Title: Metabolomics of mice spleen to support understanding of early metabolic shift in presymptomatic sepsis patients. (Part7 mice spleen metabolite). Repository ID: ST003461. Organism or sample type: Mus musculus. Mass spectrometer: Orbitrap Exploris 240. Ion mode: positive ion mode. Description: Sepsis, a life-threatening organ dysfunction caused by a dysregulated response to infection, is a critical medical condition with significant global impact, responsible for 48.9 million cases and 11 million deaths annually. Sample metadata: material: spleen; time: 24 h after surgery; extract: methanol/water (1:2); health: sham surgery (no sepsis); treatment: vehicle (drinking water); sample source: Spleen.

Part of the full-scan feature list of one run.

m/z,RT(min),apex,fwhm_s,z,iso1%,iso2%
73.065,0.12,3.5e6,8,-,-,-
132.958,0.17,2.3e6,4,1,2,1
203.223,0.91,1.0e8,3,1,11,-
129.139,0.91,1.1e7,3,1,0,-
303.148,0.91,3.4e6,3,1,13,102
146.165,0.95,4.7e7,5,1,8,-
72.081,1.01,5.3e6,4,1,8,-
84.960,1.01,2.4e6,3,-,-,-
147.113,1.08,6.5e6,4,1,6,-
207.051,1.08,3.4e6,2,-,-,-
130.086,1.08,2.7e6,5,1,7,-
223.025,1.09,4.6e6,3,1,7,-
196.878,1.09,3.0e6,3,-,-,-
212.852,1.09,2.8e6,3,-,-,-
293.136,1.11,3.0e6,2,-,-,-
142.026,1.11,2.8e6,3,-,-,-
303.214,1.11,2.7e6,3,1,12,-
146.165,1.11,2.3e6,2,-,-,-
218.150,1.12,5.1e6,5,1,9,-
106.050,1.12,4.2e6,3,-,-,-
213.098,1.12,2.5e6,2,1,9,-
126.022,1.13,4.4e7,3,1,2,4
156.077,1.13,2.5e7,3,1,7,-
189.160,1.13,7.8e6,3,1,10,-
134.045,1.13,3.7e6,3,1,5,-
133.061,1.13,3.5e6,3,1,4,-
251.037,1.13,3.1e6,2,-,-,-
275.171,1.13,2.8e6,4,1,9,-
184.073,1.14,2.6e8,3,1,5,1
367.139,1.14,3.7e6,3,1,9,-
175.144,1.17,6.7e6,3,1,8,-
90.055,1.17,5.1e6,3,-,-,-
243.109,1.17,4.1e6,3,1,9,-
276.155,1.18,3.5e6,3,1,13,-
147.076,1.19,1.4e7,3,1,5,-
130.050,1.19,8.3e6,5,1,6,1
227.114,1.19,7.3e6,3,1,10,-
120.066,1.20,4.5e6,3,-,-,-
175.119,1.21,5.9e7,3,1,7,-
432.222,1.21,1.7e7,3,1,16,3
296.066,1.21,4.1e6,3,1,8,9
280.092,1.21,2.8e6,3,1,8,-
258.110,1.22,3.4e8,3,1,9,1
148.060,1.22,1.4e7,2,1,6,-
515.213,1.22,6.1e6,3,1,17,-
157.170,1.22,2.3e6,3,1,8,-
284.106,1.23,6.8e6,3,1,9,-
170.092,1.23,4.1e6,3,1,7,-
262.151,1.25,3.5e6,3,1,10,-
104.107,1.28,2.7e8,3,1,0,-
105.110,1.28,1.4e7,3,1,2,-
221.186,1.28,8.1e6,3,1,11,-
232.140,1.28,2.4e6,5,1,9,-
118.086,1.29,5.6e7,3,1,0,-
119.090,1.29,3.0e6,3,1,8,-
246.156,1.32,2.1e7,3,1,10,1
259.086,1.33,4.0e6,3,1,10,4
198.089,1.33,3.1e6,3,1,7,-
246.181,1.34,9.9e6,3,1,12,-
218.114,1.34,9.3e6,3,1,9,-
113.000,1.34,4.6e6,2,-,-,-
187.037,1.34,4.4e6,3,1,3,-
177.087,1.34,2.9e6,3,-,-,-
204.087,1.34,2.5e6,3,1,8,-
90.055,1.35,2.5e6,3,-,-,-
303.178,1.36,3.7e6,3,1,11,2
170.092,1.36,3.1e6,3,-,-,-
104.071,1.36,2.7e6,3,-,-,-
276.167,1.36,2.3e6,3,1,10,-
171.169,1.39,3.0e8,3,1,8,-
170.163,1.39,3.8e6,3,-,-,-
162.112,1.40,2.0e8,3,1,8,-
103.039,1.40,6.0e6,3,1,4,-
248.124,1.41,2.5e6,3,-,-,-
304.161,1.44,7.0e6,3,1,11,1
116.071,1.47,7.7e7,3,1,0,-
161.092,1.47,4.3e6,3,1,6,-
117.074,1.47,4.1e6,3,1,2,-
117.074,1.48,3.4e6,3,1,2,-
114.066,1.54,5.8e6,2,-,-,-
132.077,1.55,7.4e7,3,1,0,-
189.134,1.55,1.4e7,3,1,7,-
218.150,1.55,5.6e6,2,1,10,-
146.118,1.55,3.8e6,3,1,8,-
147.076,1.55,3.7e6,3,-,-,-
133.080,1.55,3.2e6,3,1,11,-
90.055,1.55,3.2e6,3,1,4,-
489.114,1.55,3.0e6,3,-,-,-
263.087,1.55,2.9e6,2,1,10,-
246.181,1.56,8.9e6,2,1,12,-
219.097,1.56,8.5e6,2,1,8,-
201.087,1.56,4.4e6,3,1,7,-
191.103,1.56,2.5e6,3,-,-,-
255.145,1.57,1.8e7,3,1,11,1
210.061,1.58,3.0e6,4,1,7,1
230.096,1.61,6.6e6,4,-,-,-
161.092,1.64,7.4e6,3,1,6,1
144.065,1.64,5.6e6,3,1,7,-
257.124,1.65,3.5e6,3,1,11,1
248.160,1.74,2.3e6,4,1,11,-
203.150,1.76,3.2e7,3,1,8,-
187.108,1.77,4.7e6,3,1,8,-
360.224,1.80,5.9e6,3,1,17,2
375.709,1.81,5.9e6,3,2,38,-
72.081,1.81,4.1e6,3,-,-,-
72.081,1.83,1.7e7,3,1,4,-
118.086,1.83,1.6e7,3,1,5,-
177.087,1.85,7.5e6,3,1,7,1
260.172,1.88,3.1e6,3,1,11,-
104.071,1.88,2.9e6,3,1,4,-
265.112,1.88,2.8e6,3,1,12,4
198.209,1.89,3.5e6,3,2,26,-
224.128,1.90,7.3e6,9,1,13,1
205.118,1.91,6.5e6,3,1,9,-
246.156,1.91,3.9e6,3,1,10,-
134.081,1.91,3.0e6,3,1,5,-
274.187,1.92,1.5e7,3,1,12,1
241.130,1.92,2.5e6,3,1,11,-
162.076,1.93,1.8e7,3,1,7,1
116.071,1.93,4.5e6,3,1,5,-
130.050,1.93,4.1e6,2,1,5,-
276.155,1.97,2.7e6,4,1,12,-
162.076,2.08,7.6e6,3,1,6,1
144.065,2.08,4.4e6,4,1,7,-
232.165,2.09,5.9e6,4,1,11,1
233.113,2.11,2.5e6,4,1,10,2
160.133,2.16,4.5e7,4,1,9,-
246.145,2.16,6.6e6,3,1,10,1
219.134,2.21,7.0e6,4,1,9,1
246.156,2.23,3.1e6,4,1,9,1
150.058,2.34,1.1e7,4,1,6,5
133.032,2.34,3.4e6,4,1,5,4
204.123,2.47,1.6e8,4,1,10,1
260.197,2.48,5.5e6,5,1,12,1
161.092,2.48,3.0e6,4,1,7,-
191.103,2.60,4.2e6,4,1,7,1
218.113,2.62,2.5e6,5,1,9,1
130.050,2.64,6.2e6,4,1,5,1
260.197,2.73,9.0e6,4,1,13,1
269.161,2.77,5.1e6,5,1,13,1
247.129,3.05,2.4e6,5,1,10,1
189.123,3.08,5.6e6,5,1,9,1
306.159,3.26,2.5e6,5,1,11,4
487.178,3.35,2.2e7,4,1,21,4
112.051,3.35,1.2e7,7,-,-,-
244.093,3.35,7.9e6,7,1,10,1
175.108,3.55,2.5e6,5,1,7,1
132.102,3.84,8.8e6,4,1,6,-
86.096,3.84,7.6e6,4,1,5,-
142.165,4.02,8.6e6,5,1,6,1
96.159,4.02,4.5e6,5,1,5,-
132.102,4.16,2.2e7,3,-,-,-
132.102,4.19,3.3e7,3,1,7,-
86.096,4.19,2.4e7,3,1,5,-
137.046,4.27,5.2e7,3,1,5,-
159.028,4.28,4.3e6,3,1,7,-
273.084,4.28,2.3e6,3,1,9,-
224.128,4.30,1.9e7,6,1,14,1
248.149,4.30,1.6e7,3,1,12,1
288.203,4.30,6.6e6,3,1,12,-
232.129,4.30,6.3e6,3,1,9,-
80.049,4.30,2.4e6,21,1,7,-
382.717,4.33,1.6e7,3,2,39,-
255.481,4.33,4.0e6,3,3,40,-
317.193,4.36,4.7e6,3,1,12,-
455.188,4.39,8.1e7,3,1,20,4
112.051,4.39,2.1e7,3,1,4,-
228.098,4.39,4.4e6,3,1,10,-
264.101,4.39,2.5e6,3,1,11,4
219.134,4.40,6.8e6,3,1,9,-
182.081,4.42,1.1e7,3,1,10,-
165.055,4.42,4.5e6,3,1,11,-
338.182,4.43,1.2e7,3,1,16,-
289.151,4.43,4.0e6,3,1,12,-
292.651,4.43,2.6e6,3,2,33,-
288.203,4.44,2.7e7,3,1,13,1
205.118,4.44,2.7e6,3,1,10,-
473.932,4.45,3.3e6,3,3,73,-
207.080,4.45,2.4e6,3,1,8,4
269.161,4.46,5.4e6,3,1,11,-
221.095,4.46,5.2e6,3,1,8,4
328.169,4.46,2.5e6,3,2,39,-
310.176,4.47,4.3e6,3,1,17,-
290.182,4.47,3.3e6,3,1,13,-
318.177,4.49,1.0e7,3,1,13,-
233.642,4.51,3.2e6,3,2,19,-
202.180,4.52,2.3e7,3,1,12,-
282.120,4.53,2.9e6,3,-,-,-
248.149,4.55,5.0e7,3,1,12,1
431.261,4.55,3.2e6,3,1,19,-
187.108,4.55,2.3e6,3,-,-,-
153.041,4.56,5.0e6,3,-,-,-
381.230,4.59,2.4e7,3,2,43,-
175.108,4.59,1.7e7,3,1,8,-
260.160,4.59,8.6e6,3,1,13,-
104.071,4.59,7.6e6,3,1,4,-
254.489,4.59,6.8e6,3,3,40,-
262.140,4.59,6.7e6,3,1,11,-
113.035,4.61,1.1e7,3,1,4,-
233.150,4.61,8.3e6,3,1,11,-
245.077,4.61,3.2e6,3,1,11,-
171.149,4.62,8.8e6,3,1,9,-
267.059,4.62,7.9e6,3,1,10,-
217.118,4.62,2.4e6,3,1,11,-
221.095,4.63,4.7e6,3,1,9,-
232.129,4.65,3.1e6,3,1,9,-
214.119,4.65,2.5e6,3,-,-,-
338.182,4.66,2.3e7,3,1,16,2
247.129,4.66,6.1e6,3,1,10,-
312.701,4.67,1.0e7,3,2,30,-
260.160,4.68,9.9e6,3,1,11,-
452.728,4.68,5.9e6,3,2,42,-
112.051,4.70,1.4e7,3,1,4,2
322.080,4.70,4.6e6,3,-,-,-
123.055,4.73,5.6e7,3,1,6,-
260.197,4.73,4.4e6,3,1,13,-
530.634,4.73,3.5e6,3,3,87,-
284.664,4.74,7.1e6,3,2,27,-
215.139,4.74,3.2e6,4,1,11,-
568.320,4.74,2.7e6,3,1,24,-
294.181,4.75,1.7e7,3,1,16,2
233.150,4.75,1.1e7,3,1,11,-
269.161,4.75,8.8e6,3,1,13,-
374.240,4.75,7.2e6,3,1,17,-
194.118,4.76,6.2e6,7,1,12,-
218.139,4.77,4.6e6,3,1,11,-
233.113,4.79,3.0e6,3,1,10,-
242.114,4.82,2.4e6,3,-,-,-
215.103,4.86,4.7e6,3,1,9,-
232.124,4.87,7.3e6,3,2,22,-
463.241,4.87,7.0e6,3,1,21,-
205.118,4.88,3.0e6,3,1,8,-
366.693,4.88,2.6e6,3,2,44,-
535.306,4.92,2.9e6,3,3,78,-
388.238,4.93,7.0e6,3,2,41,-
261.144,4.93,5.0e6,3,1,10,-
259.161,4.93,3.2e6,3,3,48,-
260.197,4.94,1.2e7,3,1,12,-
489.249,4.94,3.7e6,3,2,42,-
291.672,4.95,4.0e7,3,2,30,-
582.336,4.95,1.2e7,3,1,29,5
253.118,4.95,2.8e6,3,1,12,-
384.704,4.98,4.5e6,3,2,38,-
240.650,4.98,3.5e6,3,2,23,-
465.293,4.98,3.3e6,3,3,80,-
484.300,4.98,2.7e6,3,3,74,-
239.103,4.99,6.8e6,3,1,13,-
568.976,4.99,2.8e6,3,3,82,-
203.139,5.00,1.1e7,3,1,9,-
288.203,5.02,6.4e7,3,1,13,1
246.145,5.02,1.0e7,3,1,11,-
268.127,5.02,3.0e6,3,-,-,-
261.144,5.04,4.8e6,3,1,13,-
322.187,5.05,3.4e7,3,1,16,1
137.046,5.06,3.4e7,4,1,6,-
269.088,5.06,1.1e7,3,1,10,1
537.169,5.06,1.0e7,3,1,24,5
559.151,5.06,7.9e6,3,1,23,-
291.070,5.07,4.0e6,5,1,11,-
319.708,5.07,3.0e6,3,2,32,-
288.203,5.11,1.6e7,3,1,12,-
284.099,5.12,1.3e7,3,1,10,-
152.057,5.12,1.1e7,3,1,6,-
306.081,5.12,2.9e6,3,1,9,-
189.123,5.13,2.7e6,3,1,8,-
203.139,5.14,1.4e7,3,1,9,-
86.096,5.14,4.0e6,3,1,5,-
246.145,5.15,3.9e6,3,1,11,-
151.096,5.15,3.4e6,3,1,7,-
280.129,5.15,3.2e6,3,1,14,-
473.308,5.18,7.1e6,3,1,24,4
276.155,5.18,6.3e6,3,1,12,-
292.169,5.18,2.8e6,3,1,13,5
137.046,5.19,3.1e7,3,1,6,-
505.179,5.19,1.2e7,3,1,24,-
527.161,5.19,6.8e6,3,1,23,-
528.241,5.19,6.1e6,3,1,25,-
253.093,5.19,4.7e6,3,1,11,-
275.075,5.19,3.6e6,4,1,12,-
86.096,5.24,3.1e6,3,-,-,-
189.123,5.25,3.1e7,3,1,9,-
72.081,5.25,4.4e6,3,-,-,-
152.057,5.26,3.4e7,3,1,5,-
268.104,5.26,1.8e7,3,1,10,1
444.199,5.26,6.4e6,3,1,20,-
160.076,5.26,5.8e6,3,1,10,-
290.086,5.26,2.8e6,3,1,11,-
535.201,5.26,2.3e6,3,1,22,-
219.134,5.27,9.8e6,3,1,9,-
455.748,5.28,5.0e6,3,2,52,-
283.176,5.28,3.5e6,3,1,14,-
253.118,5.31,3.3e6,3,1,12,-
132.102,5.32,7.9e6,3,1,6,-
72.081,5.32,6.4e6,2,1,4,-
217.155,5.33,3.9e7,3,1,11,1
320.175,5.33,2.6e6,3,1,13,-
346.091,5.35,3.6e7,3,1,11,2
416.287,5.35,5.8e6,3,1,22,-
362.086,5.35,5.6e6,3,1,11,-
294.145,5.36,1.9e7,3,1,15,-
391.711,5.36,5.9e6,3,2,37,-
201.123,5.36,2.4e6,3,-,-,-
477.257,5.37,1.4e7,3,1,24,4
239.132,5.37,1.4e7,3,2,22,-
352.198,5.37,5.8e6,3,1,17,-
268.104,5.38,1.5e7,3,1,11,-
538.802,5.38,6.7e6,3,2,56,-
303.145,5.38,2.6e6,3,1,18,-
294.181,5.39,4.0e6,3,1,15,-
243.183,5.42,4.7e6,3,2,28,-
260.160,5.43,1.3e7,3,1,12,-
267.134,5.43,3.6e6,3,1,14,-
472.252,5.43,2.5e6,3,1,22,-
467.741,5.44,3.2e6,3,2,51,-
164.074,5.45,2.2e7,3,1,7,3
136.062,5.45,8.6e6,3,1,5,-
147.047,5.45,6.3e6,3,1,6,5
104.053,5.45,5.8e6,3,1,5,5
252.109,5.46,4.3e7,3,1,11,1
445.277,5.46,6.1e6,3,1,20,-
281.113,5.46,5.7e6,3,1,14,-
288.192,5.51,2.4e6,3,1,14,-
174.136,5.52,8.4e7,3,1,9,1
128.131,5.52,2.5e7,3,1,8,-
265.079,5.53,2.8e7,3,1,10,1
274.212,5.53,2.0e7,3,1,14,-
127.050,5.53,2.0e7,3,1,6,-
127.125,5.53,5.3e6,3,-,-,-
173.130,5.53,5.2e6,3,-,-,-
243.097,5.53,4.5e6,3,1,10,-
507.170,5.53,4.4e6,3,1,25,-
416.227,5.53,2.8e6,3,1,22,-
231.134,5.53,2.6e6,3,1,12,-
221.095,5.54,9.3e6,3,1,9,4
232.154,5.54,2.7e6,3,-,-,-
104.053,5.54,2.6e6,3,-,-,-
322.187,5.55,7.4e6,3,1,15,-
233.150,5.56,8.8e6,3,1,11,-
331.234,5.56,6.5e6,3,1,15,-
166.086,5.57,6.1e7,3,1,10,-
120.081,5.57,3.6e7,3,1,8,-
249.127,5.59,1.8e7,3,1,11,4
775.647,5.59,1.0e7,3,1,4,-
775.446,5.59,9.6e6,3,1,8,-
775.847,5.59,7.9e6,3,-,-,-
776.048,5.59,4.5e6,3,-,-,-
775.246,5.59,4.2e6,3,1,53,-
969.056,5.59,3.3e6,3,2,74,-
969.306,5.59,3.3e6,4,1,7,-
555.307,5.60,5.6e6,3,2,58,-
487.324,5.62,2.3e7,3,1,25,4
232.154,5.62,9.6e6,3,1,12,-
288.192,5.62,4.0e6,3,1,13,-
302.219,5.64,9.0e6,3,1,14,-
243.183,5.64,6.4e6,3,2,27,-
203.139,5.64,3.7e6,3,1,10,-
253.118,5.65,1.7e7,3,1,14,-
785.647,5.65,3.4e6,3,-,-,-
785.446,5.65,2.9e6,3,-,-,-
785.848,5.65,2.7e6,3,-,-,-
275.100,5.65,2.6e6,3,1,12,-
295.129,5.66,3.7e6,3,1,15,-
195.123,5.67,9.8e6,3,1,9,1
281.150,5.67,7.1e6,3,1,14,-
219.134,5.69,1.4e7,3,1,10,-
758.240,5.69,2.9e6,3,-,-,-
324.155,5.69,2.6e6,3,1,15,-
292.133,5.69,2.6e6,3,1,11,-
758.040,5.69,2.5e6,3,1,9,-
543.277,5.73,4.2e6,3,1,28,5
203.139,5.74,1.5e7,3,1,9,-
246.145,5.74,5.3e6,3,1,10,-
589.354,5.76,1.9e7,3,3,101,-
799.859,5.76,4.9e6,3,1,6,-
799.659,5.76,4.2e6,3,1,16,-
800.060,5.76,3.9e6,3,-,-,-
800.260,5.76,2.7e6,3,-,-,-
540.801,5.77,4.7e6,3,2,59,-
261.144,5.78,7.7e6,3,1,13,-
279.134,5.78,5.0e6,9,1,12,-
595.325,5.78,2.3e6,3,2,57,-
260.160,5.79,9.9e6,3,1,13,-
220.118,5.79,7.1e6,3,1,9,-
243.134,5.79,3.1e6,3,1,12,-
242.150,5.79,2.5e6,3,-,-,-
237.123,5.80,2.9e7,3,1,13,-
120.081,5.80,2.8e6,5,1,10,-
517.275,5.81,7.9e6,3,2,54,-
249.127,5.81,3.7e6,3,1,12,-
196.097,5.82,1.4e7,3,1,10,-
179.070,5.82,4.0e6,3,1,11,-
618.365,5.82,4.0e6,3,3,99,-
265.122,5.82,2.6e6,3,-,-,-
613.033,5.84,3.5e6,3,3,95,-
189.123,5.84,3.1e6,3,-,-,-
431.219,5.85,2.9e6,3,2,43,-
223.108,5.86,1.1e7,3,1,11,-
225.121,5.86,6.3e6,3,1,9,-
286.176,5.86,4.9e6,5,1,15,-
427.253,5.86,2.4e6,2,1,20,-
